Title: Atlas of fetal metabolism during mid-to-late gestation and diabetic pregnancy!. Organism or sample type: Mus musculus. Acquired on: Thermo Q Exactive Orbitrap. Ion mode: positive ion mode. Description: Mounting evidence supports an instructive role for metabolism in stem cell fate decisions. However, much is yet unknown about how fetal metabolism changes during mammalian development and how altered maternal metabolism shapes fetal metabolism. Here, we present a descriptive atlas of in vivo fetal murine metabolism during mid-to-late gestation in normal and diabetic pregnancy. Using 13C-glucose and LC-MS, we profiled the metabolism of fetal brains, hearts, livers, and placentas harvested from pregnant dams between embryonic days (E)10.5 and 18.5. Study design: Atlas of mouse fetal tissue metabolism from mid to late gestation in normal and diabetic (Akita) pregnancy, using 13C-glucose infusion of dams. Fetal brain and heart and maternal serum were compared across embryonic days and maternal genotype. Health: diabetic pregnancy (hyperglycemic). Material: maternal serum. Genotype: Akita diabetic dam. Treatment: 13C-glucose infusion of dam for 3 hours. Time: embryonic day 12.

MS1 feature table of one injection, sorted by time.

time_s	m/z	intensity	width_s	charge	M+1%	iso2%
502	310.112	3.0e4	12	-	-	-
502	134.081	2.9e4	22	-	-	-
502	208.190	2.1e4	39	-	-	-
502	204.123	1.7e4	19	-	-	-
502	217.179	1.6e4	19	-	-	-
502	130.086	1.4e4	29	-	-	-
505	145.049	2.3e5	19	-	-	-
505	234.996	1.5e5	16	-	-	-
505	279.128	1.4e5	16	-	-	-
505	360.149	1.3e5	31	1	23	-
505	235.104	9.5e4	19	-	-	-
505	146.027	9.0e4	19	-	-	-
505	235.185	8.6e4	16	-	-	-
505	446.178	8.2e4	16	-	-	-
505	664.074	5.9e4	19	1	61	-
505	314.930	5.0e4	28	-	-	-
505	189.086	3.9e4	19	-	-	-
505	257.061	3.6e4	19	-	-	-
505	195.002	3.3e4	13	-	-	-
505	235.116	2.7e4	12	-	-	-
505	191.102	2.6e4	32	-	-	-
505	224.185	2.2e4	35	-	-	-
505	246.133	1.9e4	26	-	-	-
508	351.011	4.2e5	16	1	12	-
508	195.042	2.2e5	19	-	-	-
508	305.144	2.1e5	16	1	23	-
508	205.081	1.9e5	13	-	-	-
508	236.089	1.3e5	16	-	-	-
508	371.996	7.0e4	16	-	-	-
508	172.071	5.1e4	19	-	-	-
508	343.122	3.5e4	19	-	-	-
508	663.075	3.5e4	13	-	-	-
508	781.841	3.0e4	16	-	-	-
508	215.066	3.0e4	13	-	-	-
508	680.050	2.9e4	16	-	-	-
508	447.989	2.6e4	42	-	-	-
508	734.533	1.8e4	22	-	-	-
508	228.232	1.7e4	22	-	-	-
508	434.333	1.5e4	16	-	-	-
508	123.055	1.4e4	16	-	-	-
508	118.069	1.3e4	26	-	-	-
512	257.074	1.2e5	19	-	-	-
512	168.029	1.2e5	16	-	-	-
512	370.998	7.0e4	16	-	-	-
512	235.190	6.6e4	25	-	-	-
512	332.155	5.7e4	13	-	-	-
512	315.016	5.2e4	51	-	-	-
512	257.152	4.1e4	26	-	-	-
512	214.014	2.9e4	13	-	-	-
512	315.231	2.8e4	22	-	-	-
512	237.195	2.6e4	83	-	-	-
512	210.061	2.5e4	19	-	-	-
512	169.122	2.1e4	39	-	-	-
512	248.169	2.1e4	32	-	-	-
512	180.159	2.1e4	39	-	-	-
512	170.117	1.7e4	19	-	-	-
512	178.035	1.6e4	26	-	-	-
515	263.012	3.1e5	16	-	-	-
515	331.053	1.8e5	39	-	-	-
515	212.043	1.3e5	13	-	-	-
515	365.104	8.0e4	23	-	-	-
515	555.089	6.6e4	16	-	-	-
515	231.097	5.8e4	16	-	-	-
515	260.052	5.6e4	13	-	-	-
515	571.067	4.0e4	13	-	-	-
515	329.094	3.9e4	26	-	-	-
515	109.076	3.5e4	19	-	-	-
515	206.066	3.3e4	51	-	-	-
515	105.074	3.0e4	42	-	-	-
515	523.070	2.7e4	23	-	-	-
515	264.053	2.7e4	13	-	-	-
515	112.087	2.3e4	38	-	-	-
515	333.168	2.1e4	26	-	-	-
515	191.110	1.4e4	29	-	-	-
518	126.102	3.2e5	22	-	-	-
518	191.066	1.0e5	16	-	-	-
518	157.080	8.3e4	51	-	-	-
518	212.178	7.6e4	26	-	-	-
518	212.015	7.3e4	13	-	-	-
518	255.064	5.5e4	13	-	-	-
518	175.082	4.0e4	13	-	-	-
518	255.008	3.9e4	22	-	-	-
518	314.122	3.1e4	13	-	-	-
518	685.198	2.0e4	13	-	-	-
521	136.097	2.8e5	19	-	-	-
521	371.186	1.4e5	26	-	-	-
521	323.180	1.2e5	13	1	24	-
521	315.157	1.1e5	39	-	-	-
521	262.150	8.2e4	13	-	-	-
521	376.141	8.1e4	19	-	-	-
521	250.050	6.5e4	23	-	-	-
521	203.052	4.4e4	16	-	-	-
521	588.231	2.6e4	13	-	-	-
521	337.152	2.2e4	19	-	-	-
521	261.120	2.2e4	19	-	-	-
521	669.221	2.1e4	13	-	-	-
521	251.069	2.0e4	32	-	-	-
521	231.116	1.7e4	29	-	-	-
521	374.193	1.7e4	16	-	-	-
521	458.225	1.6e4	13	-	-	-
525	377.144	4.1e5	19	-	-	-
525	234.076	3.8e5	23	-	-	-
525	471.005	3.3e5	66	-	-	-
525	263.087	3.1e5	20	-	-	-
525	315.184	2.1e5	17	-	-	-
525	122.027	1.4e5	105	-	-	-
525	285.068	1.0e5	13	-	-	-
525	312.175	7.5e4	13	-	-	-
525	393.118	7.2e4	19	-	-	-
525	204.134	6.7e4	13	-	-	-
525	212.086	6.6e4	42	-	-	-
525	422.125	5.1e4	13	-	-	-
525	473.009	4.9e4	45	-	-	-
525	110.071	3.6e4	42	-	-	-
525	186.106	2.6e4	39	-	-	-
525	492.987	2.3e4	16	-	-	-
525	181.090	2.1e4	26	-	-	-
528	231.061	1.2e5	13	-	-	-
528	164.008	8.9e4	13	-	-	-
528	248.087	5.5e4	10	-	-	-
528	241.048	3.8e4	13	-	-	-
528	212.111	2.0e4	35	-	-	-
531	262.103	1.2e5	17	-	-	-
531	223.092	9.8e4	26	-	-	-
535	756.388	6.9e4	23	-	-	-
538	307.113	1.7e5	23	-	-	-
538	176.961	1.2e5	39	-	-	-
538	429.020	1.2e5	42	-	-	-
538	777.258	8.3e4	26	-	-	-
538	756.416	6.2e4	30	-	-	-
538	350.154	5.6e4	13	-	-	-
538	193.988	5.1e4	39	-	-	-
538	801.219	3.5e4	52	-	-	-
538	199.169	2.4e4	87	-	-	-
541	293.111	3.3e5	26	1	15	-
541	292.968	3.3e5	16	-	-	-
541	293.156	3.0e5	20	-	-	-
541	98.984	2.6e5	13	-	-	-
541	438.841	2.6e5	20	-	-	-
541	336.893	1.5e5	23	-	-	-
541	531.862	1.5e5	16	-	-	-
541	293.119	1.4e5	29	-	-	-
541	514.836	1.2e5	16	-	-	-
541	102.054	1.1e5	29	-	-	-
541	73.274	1.1e5	32	-	-	-
541	218.942	1.0e5	16	-	-	-
541	293.129	8.5e4	26	-	-	-
541	120.966	7.9e4	20	-	-	-
541	294.114	4.5e4	23	-	-	-
541	536.818	4.0e4	16	-	-	-
541	90.092	2.7e4	71	-	-	-
541	754.314	2.3e4	23	-	-	-
544	160.060	3.3e5	29	-	-	-
544	198.097	2.4e5	20	-	-	-
544	414.883	2.1e5	23	-	-	-
544	360.128	2.0e5	13	1	40	-
544	400.899	9.0e4	16	-	-	-
544	414.895	7.1e4	16	-	-	-
544	403.083	6.2e4	13	-	-	-
544	294.235	4.6e4	29	-	-	-
544	179.063	3.0e4	93	-	-	-
544	723.907	2.3e4	26	-	-	-
548	293.225	2.6e5	16	-	-	-
548	353.919	1.2e5	23	-	-	-
548	654.767	6.3e4	20	-	-	-
548	178.016	4.0e4	13	-	-	-
548	205.085	2.7e4	35	-	-	-
551	214.032	3.6e5	13	-	-	-
551	146.044	2.4e5	16	-	-	-
551	293.031	1.0e5	26	-	-	-
551	526.997	9.4e4	35	-	-	-
551	198.076	8.3e4	13	-	-	-
551	358.875	8.2e4	19	-	-	-
551	293.169	7.8e4	26	-	-	-
551	293.124	7.8e4	29	-	-	-
551	280.048	6.7e4	22	-	-	-
551	608.996	4.1e4	35	-	-	-
551	125.071	3.3e4	87	-	-	-
551	100.076	2.9e4	99	-	-	-
551	151.096	2.2e4	32	-	-	-
551	105.074	2.1e4	32	-	-	-
554	74.097	1.1e5	22	-	-	-
554	278.909	7.0e4	32	-	-	-
554	728.954	4.7e4	39	-	-	-
554	338.900	4.0e4	32	-	-	-
554	131.118	3.9e4	22	-	-	-
554	224.185	2.4e4	35	-	-	-
557	353.133	8.4e4	16	1	37	-
557	240.924	6.3e4	42	-	-	-
557	212.105	4.7e4	32	-	-	-
557	198.943	3.4e4	25	-	-	-
557	151.111	3.0e4	32	-	-	-
557	770.909	2.4e4	25	-	-	-
557	158.922	1.6e4	19	-	-	-
560	511.019	2.6e5	42	1	26	13
560	172.152	3.5e4	96	-	-	-
560	650.952	3.4e4	26	-	-	-
560	349.006	3.3e4	16	-	-	-
560	228.195	2.6e4	38	-	-	-
560	432.058	2.4e4	32	-	-	-
560	195.087	2.2e4	25	-	-	-
560	146.081	2.0e4	25	-	-	-
560	170.117	1.6e4	19	-	-	-
560	143.106	1.5e4	19	-	-	-
563	343.190	3.3e5	16	-	-	-
563	340.181	1.1e5	16	-	-	-
563	312.174	1.0e5	16	-	-	-
563	301.169	9.6e4	19	-	-	-
563	205.154	5.2e4	22	-	-	-
563	155.106	2.0e4	35	-	-	-
563	164.091	2.0e4	28	-	-	-
563	212.075	1.9e4	25	-	-	-
563	625.930	1.9e4	22	-	-	-
563	157.080	1.9e4	25	-	-	-
563	180.159	1.9e4	25	-	-	-
563	217.179	1.7e4	22	-	-	-
563	212.108	1.7e4	16	-	-	-
567	295.149	3.0e5	19	1	31	16
567	315.184	2.8e5	16	-	-	-
567	291.129	2.5e5	16	-	-	-
567	234.076	1.4e5	32	-	-	-
567	142.948	8.6e4	32	-	-	-
567	291.154	4.0e4	16	-	-	-
567	342.187	4.0e4	13	-	-	-
567	298.159	3.1e4	16	-	-	-
567	451.000	2.8e4	22	-	-	-
567	314.181	2.8e4	13	-	-	-
567	630.977	2.7e4	16	-	-	-
567	570.986	2.5e4	19	-	-	-
567	169.122	2.4e4	32	-	-	-
567	158.081	2.2e4	25	-	-	-
567	228.232	2.0e4	22	-	-	-
567	491.020	2.0e4	16	-	-	-
567	355.010	1.9e4	22	-	-	-
567	554.983	1.7e4	16	-	-	-
570	358.020	1.3e5	16	-	-	-
570	205.118	1.3e5	16	-	-	-
570	435.024	1.3e5	25	1	22	-
570	727.101	5.1e4	25	1	54	57
570	533.002	3.7e4	22	-	-	-
570	212.116	2.5e4	16	-	-	-
570	137.132	1.4e4	13	-	-	-
573	337.048	1.2e5	19	-	-	-
573	104.079	9.2e4	19	-	-	-
573	104.118	8.7e4	19	-	-	-
573	318.176	5.8e4	13	-	-	-
573	629.125	4.0e4	19	-	-	-
573	112.087	2.5e4	29	-	-	-
573	148.096	1.7e4	13	-	-	-
576	250.050	2.1e4	25	-	-	-
579	317.064	3.5e5	41	1	12	-
579	451.165	1.0e5	10	-	-	-
583	607.154	2.8e5	16	-	-	-
583	265.111	2.1e5	32	-	-	-
586	372.069	1.6e5	26	-	-	-
586	88.038	1.0e5	22	-	-	-
586	212.063	5.9e4	58	-	-	-
589	354.039	3.3e5	16	-	-	-
589	102.052	2.2e5	16	-	-	-
589	629.102	2.2e5	12	-	-	-
589	132.061	2.2e5	16	-	-	-
589	73.524	1.6e5	16	-	-	-
589	447.988	1.5e5	22	-	-	-
589	371.074	1.4e5	26	-	-	-
589	499.057	1.2e5	16	-	-	-
589	86.060	7.3e4	22	-	-	-
589	431.981	7.3e4	19	-	-	-
589	212.130	5.1e4	64	-	-	-
592	247.092	4.2e5	16	-	-	-
592	429.978	3.5e5	22	-	-	-
592	88.039	2.7e5	16	-	-	-
592	304.160	2.6e5	16	-	-	-
592	250.037	1.9e5	22	-	-	-
592	877.273	1.5e5	19	-	-	-
592	102.051	1.4e5	16	-	-	-
592	350.014	1.4e5	19	-	-	-
592	346.008	1.3e5	26	-	-	-
592	86.059	5.4e4	16	-	-	-
595	276.155	2.5e5	13	-	-	-
598	504.184	3.5e5	26	-	-	-
598	915.223	1.7e5	19	-	-	-
598	315.140	9.4e4	20	-	-	-
602	147.112	1.9e5	20	-	-	-
602	204.147	5.0e4	13	-	-	-
602	78.769	3.6e4	13	-	-	-
602	217.081	3.4e4	20	-	-	-
602	234.133	3.0e4	396	-	-	-
605	337.060	1.3e5	13	-	-	-
605	192.050	6.1e4	10	-	-	-
605	400.243	4.8e4	386	-	-	-
605	203.074	3.8e4	13	-	-	-
605	313.174	2.7e4	351	-	-	-
605	208.190	2.1e4	393	-	-	-
608	309.165	9.2e4	24	1	21	-
608	172.116	6.5e4	344	-	-	-
608	527.955	4.9e4	17	-	-	-
608	429.021	4.4e4	17	-	-	-
608	492.987	3.0e4	13	-	-	-
608	353.025	2.5e4	17	-	-	-
608	549.937	2.1e4	13	-	-	-
608	252.143	1.4e4	64	-	-	-
612	238.037	7.4e4	17	-	-	-
612	240.924	4.0e4	17	-	-	-
612	164.930	3.6e4	17	-	-	-
612	432.236	1.1e4	143	-	-	-
612	284.294	1.1e4	106	-	-	-
615	613.157	2.5e5	14	1	34	-
615	156.076	2.0e5	27	1	7	-
615	142.948	1.6e5	17	-	-	-
615	194.066	1.0e5	17	-	-	-
615	122.027	7.7e4	88	-	-	-
615	199.021	3.8e4	17	-	-	-
615	220.925	3.2e4	14	-	-	-
615	193.094	2.7e4	17	-	-	-
615	158.922	2.3e4	14	-	-	-
615	300.891	2.2e4	14	-	-	-
615	128.953	1.7e4	14	-	-	-
615	261.120	1.7e4	17	-	-	-
615	410.030	1.2e4	14	-	-	-
615	139.111	1.1e4	110	-	-	-
615	116.107	1.0e4	27	-	-	-
615	173.136	1.0e4	106	-	-	-
615	148.060	9.1e3	99	-	-	-
615	276.920	7.6e3	31	-	-	-
615	165.113	7.3e3	34	-	-	-
618	100.112	3.4e5	30	1	6	-
618	177.039	6.9e4	21	-	-	-
618	291.048	2.6e4	21	-	-	-
618	394.144	1.6e4	14	-	-	-
618	393.001	1.5e4	38	-	-	-
618	186.106	9.9e3	99	-	-	-
618	146.027	7.4e3	24	-	-	-
622	367.133	2.4e5	14	1	13	-
622	198.943	7.6e4	24	-	-	-
622	370.097	6.5e4	17	1	23	-
622	212.090	6.1e4	24	-	-	-
622	164.920	2.7e4	14	-	-	-
622	318.891	2.0e4	17	-	-	-
622	240.914	1.9e4	17	-	-	-
622	187.107	7.2e3	24	-	-	-
626	142.938	1.8e5	28	-	-	-
626	262.887	5.1e4	21	-	-	-
626	158.912	4.1e4	21	-	-	-
626	293.230	3.8e4	21	-	-	-
626	240.905	3.6e4	17	-	-	-
626	183.965	3.1e4	21	-	-	-
626	429.010	3.0e4	17	-	-	-
626	292.960	2.5e4	24	-	-	-
626	354.025	1.9e4	21	-	-	-
626	331.073	1.9e4	14	-	-	-
626	556.136	1.4e4	17	-	-	-
626	278.909	1.3e4	31	-	-	-
626	377.880	1.3e4	13	-	-	-
626	254.938	1.2e4	41	-	-	-
626	217.987	1.1e4	17	-	-	-
626	202.957	1.1e4	13	-	-	-
626	167.106	8.7e3	103	-	-	-
626	212.052	8.7e3	54	-	-	-
626	256.879	8.6e3	13	-	-	-
626	315.937	8.5e3	17	-	-	-
626	103.087	8.5e3	17	-	-	-
626	527.945	7.7e3	13	-	-	-
629	137.983	2.9e5	17	-	-	-
629	257.932	1.2e5	21	-	-	-
629	176.961	1.1e5	28	-	-	-
629	367.970	9.7e4	17	-	-	-
629	230.994	7.7e4	13	-	-	-
629	371.019	7.0e4	38	1	14	-
629	235.950	6.1e4	17	-	-	-
629	193.988	5.3e4	24	-	-	-
629	153.957	4.1e4	17	-	-	-
629	372.925	3.6e4	17	-	-	-
629	212.086	3.1e4	31	-	-	-
629	254.972	2.7e4	13	-	-	-
629	268.950	2.6e4	14	-	-	-
629	306.026	2.4e4	13	-	-	-
629	120.957	2.2e4	17	-	-	-
629	179.009	2.2e4	17	-	-	-
629	256.927	2.2e4	21	-	-	-
629	310.982	1.6e4	17	-	-	-
629	247.092	1.2e4	13	-	-	-
629	219.984	9.0e3	21	-	-	-
629	184.096	7.0e3	17	-	-	-
629	186.112	6.6e3	21	-	-	-
629	129.066	5.5e3	21	-	-	-
632	133.028	3.8e5	17	-	-	-
632	252.976	3.4e5	17	-	-	-
632	469.033	2.7e4	17	-	-	-
632	388.045	2.4e4	41	-	-	-
632	273.906	2.0e4	17	-	-	-
632	625.913	1.3e4	17	-	-	-
632	139.979	1.1e4	13	-	-	-
632	452.006	9.3e3	13	-	-	-
632	369.023	8.8e3	24	-	-	-
632	262.143	7.6e3	17	-	-	-
632	139.086	7.2e3	24	-	-	-
632	370.022	6.7e3	24	-	-	-
632	253.179	5.7e3	89	-	-	-
632	139.050	5.6e3	21	-	-	-
632	201.123	5.4e3	21	-	-	-
